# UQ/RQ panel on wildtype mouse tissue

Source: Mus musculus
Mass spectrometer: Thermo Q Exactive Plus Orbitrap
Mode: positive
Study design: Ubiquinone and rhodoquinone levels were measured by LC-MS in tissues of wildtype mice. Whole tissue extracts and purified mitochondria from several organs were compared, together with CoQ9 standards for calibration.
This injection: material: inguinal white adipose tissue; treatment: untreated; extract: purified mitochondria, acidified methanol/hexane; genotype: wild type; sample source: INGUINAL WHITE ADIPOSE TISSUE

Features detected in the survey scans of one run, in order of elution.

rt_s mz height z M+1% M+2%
282 606.4 6.5e4 - - -
282 817.5 6.3e4 - - -
282 671.8 6.2e4 - - -
282 851.4 4.6e4 - - -
282 852.4 4.2e4 - - -
282 757.4 4.0e4 - - -
283 610.4 8.4e4 - - -
283 713.4 7.9e4 - - -
283 756.4 5.0e4 - - -
283 855.3 4.7e4 - - -
283 850.4 5.2e4 - - -
284 753.5 6.4e4 - - -
284 662.4 3.4e4 - - -
284 656.5 2.1e4 - - -
285 808.7 6.1e4 - - -
285 787.6 5.8e4 - - -
285 631.5 3.4e4 - - -
285 760.2 3.4e4 - - -
285 624.6 3.3e4 - - -
285 639.5 3.3e4 1 53 -
285 696.5 3.0e4 - - -
285 761.2 2.8e4 - - -
285 643.4 2.7e4 - - -
285 622.5 2.0e4 - - -
286 613.5 9.1e4 - - -
286 658.6 6.5e4 - - -
286 938.7 5.7e4 - - -
286 749.5 5.7e4 - - -
286 782.6 5.5e4 - - -
286 605.5 4.4e4 - - -
286 851.6 2.0e4 - - -
286 978.8 9.4e4 1 66 -
286 784.7 7.4e4 - - -
286 638.6 5.4e4 1 38 -
286 722.7 4.7e4 1 50 -
286 735.6 4.7e4 - - -
286 716.6 4.4e4 1 64 -
286 787.6 4.3e4 - - -
286 668.6 3.6e4 - - -
286 617.5 3.6e4 - - -
286 760.6 3.3e4 - - -
286 741.6 2.8e4 - - -
287 880.7 9.3e4 - - -
287 983.7 9.2e4 - - -
287 652.5 8.2e4 - - -
287 905.7 8.1e4 - - -
287 873.7 8.1e4 - - -
287 612.6 7.9e4 - - -
287 852.7 7.7e4 1 65 -
287 643.5 7.6e4 - - -
287 754.6 7.2e4 - - -
287 847.7 7.0e4 - - -
287 807.6 6.4e4 - - -
287 614.5 6.4e4 - - -
287 755.6 5.8e4 - - -
287 604.5 5.7e4 - - -
287 973.7 5.6e4 1 84 -
287 956.8 5.2e4 - - -
287 994.8 5.1e4 - - -
287 724.6 4.4e4 1 44 -
287 670.5 4.1e4 - - -
287 694.6 3.8e4 - - -
287 650.6 3.4e4 - - -
287 688.5 3.1e4 1 42 -
287 713.6 2.8e4 1 59 -
287 747.6 2.8e4 - - -
287 996.8 2.2e4 - - -
287 637.0 2.0e4 - - -
287 699.5 9.7e4 - - -
287 610.6 9.7e4 1 31 -
287 950.7 9.5e4 - - -
287 854.7 9.0e4 - - -
287 658.5 8.7e4 - - -
287 811.6 8.6e4 1 61 -
287 835.6 8.6e4 - - -
287 615.6 8.0e4 - - -
287 845.6 7.4e4 - - -
287 804.7 7.4e4 1 32 -
287 776.6 6.8e4 1 47 -
287 659.5 6.6e4 - - -
287 821.6 6.2e4 - - -
287 657.5 6.0e4 - - -
287 992.7 5.7e4 1 74 -
287 732.6 5.5e4 - - -
287 600.5 5.4e4 - - -
287 989.7 5.2e4 1 92 -
287 673.5 5.1e4 1 58 -
287 631.6 5.0e4 - - -
287 635.5 4.8e4 1 31 -
287 781.6 4.3e4 - - -
287 624.6 4.2e4 - - -
287 689.5 4.1e4 - - -
287 742.6 4.1e4 - - -
287 601.5 4.0e4 - - -
287 609.6 3.5e4 - - -
287 719.5 3.1e4 - - -
287 997.7 3.0e4 1 85 -
287 608.6 2.3e4 - - -
287 656.5 2.2e4 - - -
287 665.6 1.9e4 - - -
288 837.7 8.4e4 - - -
288 848.7 7.2e4 - - -
288 771.6 6.4e4 - - -
288 698.6 5.8e4 - - -
288 780.7 5.3e4 1 50 -
288 778.7 5.0e4 - - -
288 720.6 3.5e4 1 65 -
288 740.6 3.2e4 1 68 -
288 690.5 3.0e4 - - -
288 774.7 2.9e4 - - -
288 693.6 2.0e4 - - -
289 651.5 2.5e4 - - -
289 669.6 2.5e4 - - -
289 714.6 2.0e4 - - -
289 603.5 1.0e5 - - -
289 807.7 3.3e4 - - -
289 773.6 2.6e4 - - -
289 671.5 2.5e4 - - -
290 744.6 9.5e4 1 57 -
290 614.6 7.6e4 - - -
290 644.5 5.4e4 1 47 -
290 640.6 4.7e4 - - -
290 716.5 4.7e4 - - -
290 727.6 3.5e4 - - -
290 619.5 2.9e4 - - -
290 622.6 2.7e4 - - -
290 625.6 1.9e4 - - -
290 738.6 9.1e4 - - -
290 653.5 8.7e4 1 58 -
290 860.7 7.9e4 - - -
290 620.6 6.9e4 1 47 -
290 717.6 5.4e4 - - -
290 742.6 4.5e4 - - -
290 672.6 4.5e4 1 60 -
290 712.6 3.9e4 - - -
290 641.6 3.2e4 - - -
290 697.5 3.1e4 - - -
290 613.6 2.8e4 - - -
291 739.6 7.5e4 1 61 -
291 663.7 5.7e4 1 43 -
291 759.6 3.3e4 - - -
291 660.5 3.2e4 - - -
291 755.7 2.4e4 - - -
291 657.6 2.2e4 - - -
291 714.6 1.8e4 - - -
291 617.6 1.5e4 - - -
292 785.6 9.5e4 1 53 -
292 879.6 6.3e4 - - -
292 780.7 4.3e4 - - -
292 730.7 4.0e4 - - -
292 601.5 3.8e4 - - -
292 624.6 3.8e4 - - -
292 609.6 3.2e4 - - -
292 637.6 2.6e4 - - -
292 632.6 1.9e4 - - -
292 711.6 1.7e4 - - -
292 695.7 1.4e4 - - -
292 627.5 8.8e4 - - -
292 663.7 6.7e4 1 36 -
292 718.6 6.2e4 1 49 -
292 683.5 5.5e4 1 37 -
292 606.6 4.1e4 - - -
292 739.5 3.6e4 - - -
292 639.5 3.3e4 - - -
292 664.2 3.2e4 - - -
292 650.6 2.4e4 - - -
293 801.4 6.2e4 - - -
294 762.7 4.9e4 1 53 -
294 756.6 3.9e4 - - -
294 608.6 2.8e4 - - -
294 628.6 6.2e4 1 49 -
295 638.7 8.7e4 - - -
295 688.5 3.3e4 - - -
295 779.7 2.5e4 - - -
295 625.6 2.5e4 - - -
295 750.5 1.0e5 1 46 -
295 686.6 5.3e4 1 69 -
295 607.5 4.2e4 - - -
295 634.6 3.5e4 - - -
295 671.6 3.2e4 - - -
295 821.7 2.6e4 - - -
296 753.6 8.7e4 - - -
296 758.6 4.5e4 1 62 -
296 812.7 3.3e4 - - -
296 643.5 3.0e4 - - -
296 760.7 2.7e4 - - -
296 776.2 1.9e4 1 54 -
296 677.6 1.3e4 - - -
297 778.7 7.9e4 1 47 -
297 864.3 5.6e4 1 82 -
297 783.6 5.0e4 - - -
297 731.5 4.9e4 - - -
297 718.7 4.6e4 1 68 -
297 616.5 4.6e4 - - -
297 757.6 4.3e4 - - -
297 654.6 4.2e4 1 63 -
297 866.3 4.1e4 1 49 -
297 666.6 3.7e4 - - -
297 803.7 3.4e4 - - -
297 683.6 1.9e4 - - -
297 636.6 8.5e4 1 46 -
297 809.6 6.9e4 - - -
297 613.5 6.2e4 - - -
297 659.5 3.9e4 - - -
297 675.5 3.6e4 - - -
297 776.7 3.1e4 - - -
297 801.6 2.5e4 - - -
297 768.1 1.8e4 - - -
298 969.8 9.9e4 1 76 -
298 813.7 9.8e4 - - -
298 838.7 6.8e4 - - -
298 647.5 6.7e4 - - -
298 751.4 5.4e4 1 69 -
298 634.6 5.4e4 1 42 -
298 785.7 5.2e4 - - -
298 653.5 4.8e4 - - -
298 648.5 4.7e4 - - -
298 817.7 3.8e4 - - -
298 726.6 3.6e4 - - -
298 600.5 3.5e4 - - -
298 664.6 3.5e4 1 43 -
298 775.5 1.7e4 - - -
298 767.6 4.1e4 - - -
298 639.7 4.0e4 - - -
298 796.7 3.9e4 - - -
298 780.7 3.8e4 - - -
298 754.7 2.7e4 - - -
298 667.6 1.9e4 - - -
299 818.7 5.8e4 - - -
299 776.7 3.6e4 1 59 -
299 693.7 2.9e4 - - -
299 618.6 1.4e4 - - -
300 947.7 7.9e4 - - -
300 948.8 7.7e4 - - -
300 652.6 5.4e4 1 48 -
300 764.7 4.9e4 - - -
300 768.7 4.5e4 - - -
300 692.7 4.0e4 - - -
300 782.7 3.6e4 - - -
300 623.6 1.6e4 - - -
300 800.7 7.2e4 - - -
300 781.7 2.8e4 - - -
300 826.2 2.1e4 - - -
300 797.1 1.7e4 - - -
301 642.6 7.7e4 1 46 -
301 649.6 5.1e4 1 63 23
301 744.6 5.0e4 - - -
301 621.5 4.5e4 - - -
301 729.6 4.4e4 - - -
301 600.5 4.1e4 - - -
301 696.6 2.8e4 - - -
301 697.6 2.0e4 - - -
301 723.7 1.7e4 - - -
301 691.6 1.7e4 - - -
302 848.7 9.5e4 - - -
302 806.7 9.4e4 1 53 -
302 812.7 4.3e4 - - -
302 659.6 1.6e4 - - -
302 690.6 1.6e4 - - -
302 751.7 1.5e4 - - -
302 601.5 7.9e4 1 46 -
302 674.6 7.3e4 1 58 -
302 761.6 4.4e4 - - -
302 656.5 4.3e4 - - -
302 725.6 3.0e4 - - -
302 695.6 2.2e4 - - -
302 707.7 2.2e4 - - -
302 737.7 2.0e4 - - -
303 787.6 6.4e4 - - -
303 958.8 5.4e4 - - -
303 655.5 4.8e4 - - -
303 688.5 3.8e4 - - -
303 855.2 2.9e4 - - -
303 738.6 2.4e4 1 59 -
303 670.6 1.9e4 - - -
303 671.6 1.9e4 - - -
303 836.2 1.7e4 - - -
303 613.2 9.2e4 - - -
303 720.6 6.1e4 1 54 -
303 982.3 5.2e4 - - -
303 715.5 4.9e4 - - -
303 716.5 4.7e4 - - -
303 809.7 4.5e4 - - -
303 732.7 3.9e4 1 61 -
303 668.6 2.8e4 - - -
303 834.2 2.6e4 1 68 -
304 612.6 9.3e4 1 31 -
304 694.6 6.6e4 - - -
304 765.7 1.6e4 - - -
304 620.6 1.5e4 - - -
305 820.7 6.3e4 - - -
305 622.6 5.2e4 - - -
305 819.7 4.1e4 - - -
305 667.5 3.9e4 - - -
305 790.7 2.4e4 - - -
305 884.2 2.2e4 - - -
305 655.4 2.1e4 - - -
305 697.6 1.7e4 - - -
305 815.7 8.3e4 - - -
305 644.5 5.6e4 1 43 13
305 657.6 2.4e4 - - -
305 671.6 1.8e4 - - -
305 685.6 1.4e4 - - -
306 632.6 9.8e4 1 40 -
306 652.6 6.8e4 1 44 -
306 786.7 4.7e4 - - -
306 716.5 3.4e4 - - -
306 761.7 1.8e4 - - -
306 703.6 1.6e4 - - -
306 777.7 1.4e4 - - -
307 612.6 9.2e4 - - -
307 622.6 7.6e4 1 47 -
307 743.6 6.2e4 - - -
307 739.6 4.8e4 - - -
307 606.5 3.0e4 - - -
307 602.5 2.8e4 - - -
307 775.6 1.8e4 - - -
307 751.7 1.6e4 - - -
307 846.7 1.0e5 - - -
307 810.7 8.6e4 - - -
307 755.5 6.8e4 - - -
307 730.6 6.6e4 - - -
307 600.5 5.5e4 - - -
307 604.6 5.2e4 - - -
307 752.7 2.0e4 - - -
307 720.7 1.8e4 - - -
308 729.5 7.6e4 - - -
308 713.6 6.1e4 1 58 -
308 812.7 4.9e4 - - -
308 672.5 4.2e4 - - -
308 641.6 3.6e4 - - -
308 913.2 2.6e4 - - -
308 754.7 2.4e4 - - -
308 760.8 1.6e4 - - -
308 606.6 5.1e4 1 44 -
308 807.7 4.7e4 - - -
308 635.6 2.0e4 - - -
309 636.6 6.2e4 1 57 -
309 804.7 6.1e4 1 55 -
309 780.7 4.5e4 - - -
309 669.5 4.4e4 1 58 21
309 613.5 4.1e4 - - -
309 688.5 3.9e4 1 66 -
309 723.7 1.6e4 - - -
309 695.5 1.5e4 - - -
310 801.7 8.1e4 1 60 -
310 813.7 7.2e4 - - -
310 750.7 3.3e4 - - -
310 753.7 2.5e4 - - -
310 776.7 2.0e4 - - -
310 703.5 9.1e4 1 52 -
310 987.7 5.2e4 - - -
310 602.5 4.4e4 - - -
310 710.6 3.9e4 - - -
310 983.8 2.0e4 - - -
310 740.6 1.4e4 - - -
311 687.5 6.0e4 1 61 -
311 984.3 2.0e4 - - -
311 942.2 1.9e4 - - -
311 992.8 9.9e4 1 77 -
311 644.5 5.7e4 - - -
311 734.7 2.5e4 - - -
311 997.7 2.4e4 1 61 -
311 798.7 2.4e4 - - -
311 746.7 2.4e4 1 72 -
311 784.7 2.2e4 - - -
311 817.7 1.8e4 - - -
311 743.6 1.8e4 - - -
312 808.7 9.5e4 1 66 -
312 955.7 6.4e4 - - -
312 617.5 4.7e4 1 39 -
312 811.7 4.1e4 - - -
312 651.6 1.5e4 - - -
313 615.5 5.8e4 - - -
313 825.7 3.2e4 - - -
313 676.7 2.7e4 - - -
313 738.7 2.2e4 1 61 -
313 971.3 1.9e4 - - -
313 700.5 1.6e4 - - -
313 673.6 1.5e4 - - -
313 983.3 3.4e4 - - -
313 783.6 2.7e4 - - -
313 713.6 2.6e4 1 45 -
313 645.6 1.7e4 - - -
313 691.6 1.5e4 - - -
313 653.6 1.4e4 - - -
314 650.6 4.8e4 - - -
314 812.7 4.5e4 - - -
314 633.6 3.8e4 - - -
314 755.7 2.8e4 - - -
314 718.7 1.4e4 1 74 -
315 971.8 5.9e4 - - -
315 824.7 4.2e4 - - -
315 768.7 4.1e4 - - -
315 618.6 3.4e4 1 63 -
315 627.5 2.5e4 - - -
315 773.6 2.1e4 - - -
316 947.7 9.3e4 - - -
316 774.6 2.4e4 - - -
316 782.7 2.4e4 - - -
